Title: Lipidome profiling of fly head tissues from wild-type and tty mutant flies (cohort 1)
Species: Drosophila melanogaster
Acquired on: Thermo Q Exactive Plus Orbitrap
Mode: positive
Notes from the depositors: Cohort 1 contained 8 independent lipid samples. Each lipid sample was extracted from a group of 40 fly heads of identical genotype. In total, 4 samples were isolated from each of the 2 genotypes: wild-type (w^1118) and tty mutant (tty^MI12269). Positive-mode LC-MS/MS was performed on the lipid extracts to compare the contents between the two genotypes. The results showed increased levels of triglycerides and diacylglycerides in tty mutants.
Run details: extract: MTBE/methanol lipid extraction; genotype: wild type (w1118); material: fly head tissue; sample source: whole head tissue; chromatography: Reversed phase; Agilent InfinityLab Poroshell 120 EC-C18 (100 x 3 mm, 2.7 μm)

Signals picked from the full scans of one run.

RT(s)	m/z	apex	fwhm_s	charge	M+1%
580	348.347	9.4e4	12	1	27
581	353.269	1.0e5	14	-	-
581	604.409	7.1e4	11	-	-
581	392.373	9.7e4	13	1	26
581	524.452	5.8e4	15	-	-
581	411.277	5.3e4	11	-	-
582	385.154	1.0e5	12	-	-
582	320.280	8.7e4	11	-	-
582	393.315	5.0e4	10	-	-
582	510.356	2.1e5	17	1	29
582	560.383	1.3e5	13	-	-
582	480.425	6.6e4	12	1	32
583	438.379	3.0e5	15	1	26
583	439.426	2.8e5	15	1	30
583	459.310	2.1e5	17	-	-
583	516.357	2.0e5	12	1	27
583	343.211	1.2e5	11	-	-
583	375.305	1.1e5	11	-	-
583	397.379	9.8e4	15	1	33
583	335.294	6.2e4	17	-	-
583	508.340	5.8e4	10	-	-
583	453.441	2.3e5	16	-	-
583	364.175	8.4e4	9	-	-
583	487.320	7.3e4	10	-	-
584	487.352	5.6e5	12	1	26
584	327.174	1.2e5	13	-	-
584	333.242	7.5e4	14	-	-
584	546.415	6.5e4	12	-	-
584	933.594	1.7e5	16	1	50
584	428.304	1.0e5	12	-	-
584	375.251	9.7e4	17	-	-
584	509.335	6.9e4	12	-	-
584	321.206	5.2e4	16	-	-
585	472.331	1.7e5	12	-	-
585	481.294	1.2e5	13	-	-
585	320.316	9.2e4	10	1	23
585	436.400	5.9e4	12	-	-
585	509.302	4.9e4	7	-	-
585	981.592	1.0e5	9	1	71
585	460.314	6.9e4	15	-	-
